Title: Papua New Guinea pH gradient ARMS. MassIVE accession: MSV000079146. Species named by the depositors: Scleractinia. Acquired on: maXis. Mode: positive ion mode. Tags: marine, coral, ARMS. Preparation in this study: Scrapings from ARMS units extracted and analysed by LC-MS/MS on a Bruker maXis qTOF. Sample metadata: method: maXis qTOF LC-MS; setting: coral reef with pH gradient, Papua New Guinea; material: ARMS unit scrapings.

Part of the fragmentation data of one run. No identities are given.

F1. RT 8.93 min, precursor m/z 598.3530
productMz = 200.9476; ab = 25,
productMz = 283.1641; ab = 28,
productMz = 304.2178; ab = 14,
productMz = 330.2377; ab = 13,
productMz = 396.2535; ab = 100,
productMz = 397.2588; ab = 40,
productMz = 485.2655; ab = 15,
productMz = 488.8807; ab = 13,
productMz = 596.3912; ab = 29,
productMz = 598.3550; ab = 65

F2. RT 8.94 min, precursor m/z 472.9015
productMz = 135.0001; ab = 18,
productMz = 158.9659; ab = 19,
productMz = 172.1091; ab = 21,
productMz = 200.9517; ab = 100,
productMz = 269.1497; ab = 18,
productMz = 302.1386; ab = 17,
productMz = 405.2811; ab = 19,
productMz = 419.2299; ab = 17,
productMz = 438.1967; ab = 18,
productMz = 471.1997; ab = 25

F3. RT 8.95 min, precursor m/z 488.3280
productMz = 132.9885; ab = 11,
productMz = 145.9637; ab = 10,
productMz = 158.9628; ab = 10,
productMz = 200.9545; ab = 12,
productMz = 213.1110; ab = 11,
productMz = 285.9356; ab = 10,
productMz = 392.2564; ab = 13,
productMz = 485.3779; ab = 12,
productMz = 486.3989; ab = 12,
productMz = 488.3286; ab = 100

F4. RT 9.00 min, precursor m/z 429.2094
productMz = 158.9638; ab = 23,
productMz = 204.9594; ab = 37,
productMz = 205.9585; ab = 5,
productMz = 206.9565; ab = 8,
productMz = 226.9480; ab = 7,
productMz = 295.9056; ab = 5,
productMz = 317.0849; ab = 100,
productMz = 318.0917; ab = 18,
productMz = 319.0823; ab = 15,
productMz = 429.2123; ab = 34

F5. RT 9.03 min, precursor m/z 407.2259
productMz = 106.9617; ab = 5,
productMz = 108.9597; ab = 6,
productMz = 108.9779; ab = 22,
productMz = 136.8534; ab = 7,
productMz = 136.9724; ab = 100,
productMz = 137.9732; ab = 9,
productMz = 138.9659; ab = 7,
productMz = 164.9661; ab = 41,
productMz = 182.9775; ab = 6,
productMz = 184.9833; ab = 6

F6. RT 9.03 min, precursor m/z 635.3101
productMz = 158.9596; ab = 19,
productMz = 160.9586; ab = 10,
productMz = 226.8047; ab = 10,
productMz = 226.9499; ab = 100,
productMz = 429.2180; ab = 21,
productMz = 569.4025; ab = 10,
productMz = 570.3195; ab = 10,
productMz = 633.1477; ab = 14,
productMz = 633.4071; ab = 13,
productMz = 635.3067; ab = 24

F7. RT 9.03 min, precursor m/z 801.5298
productMz = 136.1140; ab = 4,
productMz = 377.1501; ab = 4,
productMz = 393.2928; ab = 8,
productMz = 395.3130; ab = 100,
productMz = 396.3135; ab = 22,
productMz = 397.3243; ab = 7,
productMz = 429.2108; ab = 40,
productMz = 430.2182; ab = 14,
productMz = 431.2088; ab = 7,
productMz = 432.2101; ab = 4

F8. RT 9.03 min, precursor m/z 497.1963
productMz = 151.0761; ab = 15,
productMz = 158.9628; ab = 69,
productMz = 160.9662; ab = 17,
productMz = 204.9528; ab = 28,
productMz = 226.9478; ab = 100,
productMz = 317.0831; ab = 44,
productMz = 318.0946; ab = 16,
productMz = 429.2085; ab = 57,
productMz = 430.2193; ab = 22,
productMz = 431.2134; ab = 24

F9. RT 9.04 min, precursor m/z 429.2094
productMz = 158.9618; ab = 37,
productMz = 159.9654; ab = 13,
productMz = 160.1215; ab = 12,
productMz = 204.9592; ab = 35,
productMz = 205.9652; ab = 12,
productMz = 206.9617; ab = 11,
productMz = 226.9455; ab = 44,
productMz = 317.0820; ab = 100,
productMz = 318.0878; ab = 25,
productMz = 429.2077; ab = 54

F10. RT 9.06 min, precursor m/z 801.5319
productMz = 226.9502; ab = 97,
productMz = 228.9529; ab = 21,
productMz = 243.9363; ab = 22,
productMz = 305.9128; ab = 23,
productMz = 393.2916; ab = 31,
productMz = 395.3151; ab = 100,
productMz = 396.3163; ab = 36,
productMz = 429.2150; ab = 80,
productMz = 505.8863; ab = 27,
productMz = 799.5165; ab = 31

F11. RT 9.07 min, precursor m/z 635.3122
productMz = 158.9638; ab = 12,
productMz = 226.9499; ab = 100,
productMz = 228.9545; ab = 13,
productMz = 294.9389; ab = 21,
productMz = 295.9462; ab = 17,
productMz = 341.2051; ab = 14,
productMz = 362.9244; ab = 29,
productMz = 587.8723; ab = 14,
productMz = 633.1519; ab = 14,
productMz = 635.3195; ab = 36

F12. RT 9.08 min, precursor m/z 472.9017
productMz = 106.9479; ab = 18,
productMz = 158.9613; ab = 19,
productMz = 200.9493; ab = 100,
productMz = 201.9535; ab = 29,
productMz = 226.9519; ab = 24,
productMz = 232.9181; ab = 17,
productMz = 336.9321; ab = 20,
productMz = 364.1809; ab = 20,
productMz = 374.9083; ab = 17,
productMz = 433.3012; ab = 17

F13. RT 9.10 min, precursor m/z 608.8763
productMz = 200.9492; ab = 100,
productMz = 201.1225; ab = 13,
productMz = 202.9499; ab = 16,
productMz = 218.1578; ab = 13,
productMz = 226.9511; ab = 14,
productMz = 255.2110; ab = 15,
productMz = 259.2029; ab = 12,
productMz = 268.9370; ab = 15,
productMz = 336.9183; ab = 15,
productMz = 404.9167; ab = 15

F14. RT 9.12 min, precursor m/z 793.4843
productMz = 135.0043; ab = 8,
productMz = 200.9473; ab = 10,
productMz = 226.9528; ab = 16,
productMz = 294.9440; ab = 10,
productMz = 351.1808; ab = 8,
productMz = 379.9037; ab = 10,
productMz = 430.9225; ab = 8,
productMz = 491.2715; ab = 8,
productMz = 616.7958; ab = 9,
productMz = 793.4904; ab = 100

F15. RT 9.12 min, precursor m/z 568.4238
productMz = 133.1015; ab = 29,
productMz = 137.0992; ab = 19,
productMz = 157.1043; ab = 21,
productMz = 158.9638; ab = 37,
productMz = 172.1211; ab = 19,
productMz = 173.1320; ab = 28,
productMz = 175.1471; ab = 26,
productMz = 211.1457; ab = 25,
productMz = 225.1636; ab = 29,
productMz = 226.9508; ab = 100

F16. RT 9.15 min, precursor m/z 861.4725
productMz = 242.9347; ab = 10,
productMz = 259.9325; ab = 12,
productMz = 336.9167; ab = 11,
productMz = 489.9036; ab = 15,
productMz = 492.2075; ab = 10,
productMz = 492.2693; ab = 11,
productMz = 513.2417; ab = 11,
productMz = 793.4862; ab = 100,
productMz = 794.4794; ab = 34,
productMz = 795.4892; ab = 12

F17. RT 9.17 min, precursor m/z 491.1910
productMz = 113.0224; ab = 36,
productMz = 158.9704; ab = 32,
productMz = 178.9269; ab = 24,
productMz = 209.1111; ab = 100,
productMz = 224.1323; ab = 76,
productMz = 226.9419; ab = 24,
productMz = 289.0861; ab = 72,
productMz = 303.0621; ab = 21,
productMz = 379.0663; ab = 34,
productMz = 417.3563; ab = 22

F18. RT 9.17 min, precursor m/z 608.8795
productMz = 103.0653; ab = 16,
productMz = 133.0988; ab = 18,
productMz = 172.1115; ab = 15,
productMz = 200.9498; ab = 100,
productMz = 201.9480; ab = 19,
productMz = 202.9646; ab = 18,
productMz = 221.9697; ab = 16,
productMz = 226.9445; ab = 27,
productMz = 336.9259; ab = 26,
productMz = 576.3582; ab = 16

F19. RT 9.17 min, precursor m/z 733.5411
productMz = 200.9565; ab = 10,
productMz = 218.9203; ab = 7,
productMz = 226.9495; ab = 9,
productMz = 326.8962; ab = 6,
productMz = 393.2964; ab = 100,
productMz = 394.2994; ab = 22,
productMz = 394.3386; ab = 6,
productMz = 395.3173; ab = 7,
productMz = 395.3228; ab = 11,
productMz = 733.5382; ab = 22

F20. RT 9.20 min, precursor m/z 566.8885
productMz = 107.0861; ab = 12,
productMz = 158.9629; ab = 49,
productMz = 173.1393; ab = 13,
productMz = 189.1616; ab = 11,
productMz = 217.1603; ab = 13,
productMz = 226.9514; ab = 100,
productMz = 241.0773; ab = 13,
productMz = 293.1604; ab = 12,
productMz = 393.2958; ab = 16,
productMz = 565.3601; ab = 13

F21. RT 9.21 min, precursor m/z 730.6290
productMz = 158.9633; ab = 3,
productMz = 200.9474; ab = 4,
productMz = 226.9524; ab = 5,
productMz = 226.9978; ab = 2,
productMz = 337.1928; ab = 3,
productMz = 360.3163; ab = 3,
productMz = 393.2988; ab = 100,
productMz = 394.3006; ab = 26,
productMz = 395.3019; ab = 11,
productMz = 492.2619; ab = 2

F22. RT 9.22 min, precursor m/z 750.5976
productMz = 226.9507; ab = 16,
productMz = 301.1399; ab = 7,
productMz = 308.8908; ab = 6,
productMz = 377.1753; ab = 5,
productMz = 393.3000; ab = 8,
productMz = 394.2964; ab = 12,
productMz = 413.2643; ab = 100,
productMz = 414.2713; ab = 25,
productMz = 415.2766; ab = 6,
productMz = 748.5594; ab = 7

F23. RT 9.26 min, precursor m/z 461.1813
productMz = 114.9804; ab = 16,
productMz = 173.0846; ab = 15,
productMz = 226.9486; ab = 18,
productMz = 236.9334; ab = 39,
productMz = 238.9292; ab = 18,
productMz = 259.0793; ab = 29,
productMz = 261.0735; ab = 15,
productMz = 349.0588; ab = 100,
productMz = 393.3047; ab = 21,
productMz = 461.1827; ab = 27

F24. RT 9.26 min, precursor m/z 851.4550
productMz = 200.9615; ab = 7,
productMz = 226.9523; ab = 5,
productMz = 393.2914; ab = 14,
productMz = 413.1840; ab = 6,
productMz = 446.8894; ab = 9,
productMz = 461.1851; ab = 100,
productMz = 462.1891; ab = 23,
productMz = 463.1781; ab = 49,
productMz = 583.8954; ab = 8,
productMz = 708.8688; ab = 5

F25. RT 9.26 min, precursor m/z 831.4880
productMz = 226.9469; ab = 7,
productMz = 349.0603; ab = 6,
productMz = 393.3029; ab = 12,
productMz = 394.3068; ab = 9,
productMz = 438.5061; ab = 7,
productMz = 461.1844; ab = 100,
productMz = 462.1847; ab = 29,
productMz = 463.1862; ab = 13,
productMz = 556.8618; ab = 7,
productMz = 625.8464; ab = 7

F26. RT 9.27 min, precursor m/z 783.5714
productMz = 226.9511; ab = 45,
productMz = 310.9221; ab = 19,
productMz = 362.9717; ab = 24,
productMz = 393.2946; ab = 100,
productMz = 394.2964; ab = 43,
productMz = 411.1923; ab = 27,
productMz = 413.2698; ab = 62,
productMz = 414.2730; ab = 75,
productMz = 447.9028; ab = 26,
productMz = 760.8525; ab = 20

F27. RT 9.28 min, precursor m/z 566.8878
productMz = 131.0838; ab = 12,
productMz = 158.9624; ab = 97,
productMz = 160.9742; ab = 16,
productMz = 175.1457; ab = 13,
productMz = 201.1655; ab = 12,
productMz = 208.1234; ab = 13,
productMz = 226.9494; ab = 100,
productMz = 227.9521; ab = 20,
productMz = 283.2032; ab = 12,
productMz = 441.3134; ab = 12

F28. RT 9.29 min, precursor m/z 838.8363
productMz = 226.9508; ab = 46,
productMz = 294.9384; ab = 22,
productMz = 362.9249; ab = 43,
productMz = 393.2911; ab = 19,
productMz = 430.9185; ab = 100,
productMz = 435.8617; ab = 13,
productMz = 446.9041; ab = 13,
productMz = 498.9005; ab = 36,
productMz = 566.8837; ab = 28,
productMz = 838.8386; ab = 15

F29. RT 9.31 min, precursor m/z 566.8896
productMz = 90.9788; ab = 17,
productMz = 133.0950; ab = 9,
productMz = 158.9634; ab = 65,
productMz = 163.1117; ab = 10,
productMz = 226.9499; ab = 100,
productMz = 226.9920; ab = 10,
productMz = 293.1377; ab = 9,
productMz = 319.2044; ab = 9,
productMz = 345.2192; ab = 10,
productMz = 362.9293; ab = 10

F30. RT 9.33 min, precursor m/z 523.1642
productMz = 113.0198; ab = 11,
productMz = 168.0763; ab = 4,
productMz = 179.1035; ab = 5,
productMz = 209.1142; ab = 37,
productMz = 210.1179; ab = 4,
productMz = 224.1367; ab = 100,
productMz = 225.1400; ab = 15,
productMz = 227.1261; ab = 7,
productMz = 242.1467; ab = 8,
productMz = 288.0805; ab = 5
